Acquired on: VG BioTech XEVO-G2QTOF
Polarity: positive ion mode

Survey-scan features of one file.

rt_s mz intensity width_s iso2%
611 176.090 1.6e2 2 -
611 297.246 1.4e2 2 -
611 164.043 1.2e2 4 -
612 91.501 2.4e2 5 -
612 195.988 1.5e2 1 -
612 160.096 1.4e2 5 -
612 85.073 1.4e2 1 -
612 143.956 1.2e2 2 -
612 140.992 1.2e2 5 -
613 111.518 3.7e2 2 -
613 284.906 1.3e2 2 -
613 178.990 1.2e2 3 -
613 381.083 1.2e2 2 -
613 142.991 1.4e2 3 -
614 101.068 1.9e2 2 -
614 355.094 1.5e2 2 -
614 251.143 1.4e2 3 -
614 99.512 1.4e2 1 -
614 223.987 2.7e2 3 -
614 130.048 2.4e2 2 -
614 188.959 1.7e2 3 -
614 160.096 1.6e2 1 -
614 176.092 1.4e2 1 -
614 140.995 2.4e2 6 -
614 128.106 2.1e2 6 -
615 255.232 2.1e2 2 -
615 160.982 1.5e2 2 -
615 151.036 2.0e2 3 -
615 449.103 1.7e2 3 -
615 285.913 1.2e2 1 -
615 355.104 1.7e2 1 -
615 224.160 1.2e2 3 -
615 131.536 1.8e2 3 -
615 176.094 1.4e2 1 -
616 223.991 3.1e2 2 -
616 141.983 2.0e2 6 -
616 149.027 1.3e2 1 -
616 130.050 2.6e2 3 -
616 101.069 1.6e2 1 -
616 142.991 1.2e2 3 -
